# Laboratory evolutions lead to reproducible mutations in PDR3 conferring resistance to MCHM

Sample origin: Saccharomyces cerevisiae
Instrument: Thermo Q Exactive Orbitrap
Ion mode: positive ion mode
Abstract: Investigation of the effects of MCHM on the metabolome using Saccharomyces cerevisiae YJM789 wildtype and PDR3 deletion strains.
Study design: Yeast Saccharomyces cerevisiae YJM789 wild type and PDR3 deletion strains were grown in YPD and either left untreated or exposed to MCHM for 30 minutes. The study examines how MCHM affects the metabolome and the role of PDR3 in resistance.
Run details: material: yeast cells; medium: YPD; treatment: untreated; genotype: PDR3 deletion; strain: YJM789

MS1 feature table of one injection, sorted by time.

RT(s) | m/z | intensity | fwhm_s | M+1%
229 | 162.046 | 3.5e5 | 32 | -
229 | 276.181 | 3.2e5 | 38 | -
229 | 126.972 | 2.7e5 | 12 | -
229 | 242.894 | 1.6e5 | 5 | -
229 | 61.048 | 1.6e5 | 26 | -
229 | 193.007 | 1.6e5 | 12 | -
229 | 122.082 | 1.2e5 | 34 | -
229 | 217.999 | 1.1e5 | 9 | -
229 | 225.988 | 1.0e5 | 9 | -
229 | 189.997 | 8.7e4 | 6 | -
230 | 165.983 | 6.2e5 | 30 | -
230 | 197.993 | 5.2e5 | 65 | -
230 | 140.951 | 3.0e5 | 13 | -
230 | 243.102 | 2.1e5 | 76 | -
230 | 205.962 | 1.5e5 | 36 | -
230 | 255.157 | 1.3e5 | 24 | -
230 | 166.955 | 1.3e5 | 11 | -
230 | 276.897 | 1.2e5 | 31 | -
230 | 162.076 | 1.1e5 | 25 | -
230 | 194.022 | 1.0e5 | 14 | -
230 | 96.961 | 8.9e4 | 14 | -
230 | 160.079 | 8.2e4 | 26 | -
230 | 139.963 | 7.0e4 | 11 | -
231 | 94.546 | 5.1e5 | 12 | -
231 | 130.967 | 3.9e5 | 39 | -
231 | 90.009 | 3.4e5 | 3 | -
231 | 260.996 | 2.6e5 | 55 | -
231 | 242.983 | 1.8e5 | 38 | -
231 | 246.989 | 1.4e5 | 38 | -
231 | 110.026 | 1.3e5 | 9 | -
231 | 204.025 | 1.3e5 | 23 | -
231 | 170.470 | 1.2e5 | 10 | -
231 | 115.016 | 1.2e5 | 7 | -
231 | 117.028 | 1.1e5 | 7 | -
231 | 110.037 | 1.0e5 | 22 | -
231 | 301.951 | 9.5e4 | 14 | -
231 | 94.574 | 8.6e4 | 6 | -
231 | 111.036 | 8.4e4 | 4 | -
231 | 246.170 | 7.7e4 | 11 | -
231 | 178.562 | 7.7e4 | 6 | -
232 | 143.040 | 2.2e6 | 39 | 5
232 | 94.547 | 3.6e5 | 9 | -
232 | 110.017 | 3.1e5 | 11 | -
232 | 264.967 | 3.1e5 | 39 | -
232 | 251.960 | 2.0e5 | 38 | -
232 | 65.020 | 1.7e5 | 45 | -
232 | 190.999 | 1.6e5 | 28 | -
232 | 294.462 | 1.5e5 | 28 | -
232 | 304.892 | 1.5e5 | 29 | -
232 | 172.997 | 1.3e5 | 30 | -
232 | 275.185 | 1.0e5 | 28 | -
232 | 126.055 | 8.2e4 | 28 | -
232 | 155.082 | 7.7e4 | 30 | -
232 | 218.994 | 5.3e5 | 33 | -
232 | 90.508 | 5.3e5 | 7 | -
232 | 283.152 | 2.6e5 | 43 | -
232 | 110.017 | 1.8e5 | 8 | -
232 | 318.851 | 1.7e5 | 4 | -
232 | 281.136 | 1.7e5 | 33 | -
232 | 239.390 | 1.7e5 | 4 | -
232 | 237.981 | 1.5e5 | 38 | -
232 | 474.478 | 1.2e5 | 6 | -
232 | 198.432 | 1.2e5 | 7 | -
232 | 197.021 | 1.1e5 | 11 | -
232 | 110.004 | 1.0e5 | 19 | -
232 | 217.003 | 9.3e4 | 15 | -
233 | 90.009 | 3.0e5 | 6 | -
233 | 211.004 | 1.4e5 | 31 | -
233 | 315.406 | 1.2e5 | 10 | -
233 | 299.913 | 1.1e5 | 14 | -
233 | 121.072 | 9.8e4 | 14 | -
234 | 209.946 | 1.6e5 | 36 | -
234 | 280.002 | 8.8e4 | 13 | -
234 | 260.675 | 8.8e4 | 9 | -
234 | 61.054 | 7.0e4 | 18 | -
234 | 191.962 | 6.5e4 | 18 | -
234 | 83.086 | 6.1e4 | 8 | -
235 | 194.118 | 5.5e5 | 38 | -
235 | 61.049 | 1.8e5 | 13 | -
235 | 311.147 | 1.5e5 | 37 | -
235 | 157.006 | 7.8e4 | 8 | -
235 | 125.071 | 7.3e4 | 17 | -
235 | 72.045 | 7.0e4 | 52 | -
236 | 132.066 | 3.6e5 | 43 | -
236 | 90.092 | 1.9e5 | 53 | -
236 | 253.963 | 1.5e5 | 37 | -
236 | 181.052 | 1.2e5 | 19 | -
236 | 196.155 | 9.6e4 | 30 | -
236 | 104.071 | 8.0e4 | 41 | -
236 | 145.097 | 5.6e4 | 20 | -
237 | 178.123 | 6.3e5 | 46 | 14
237 | 354.717 | 2.6e5 | 4 | 53
237 | 342.190 | 1.5e5 | 6 | -
237 | 362.703 | 1.0e5 | 5 | -
237 | 172.153 | 8.1e4 | 44 | -
237 | 403.233 | 7.7e4 | 23 | -
237 | 282.911 | 7.2e4 | 14 | -
237 | 547.400 | 1.2e6 | 19 | 34
237 | 569.381 | 1.2e5 | 2 | -
237 | 75.056 | 8.2e4 | 30 | -
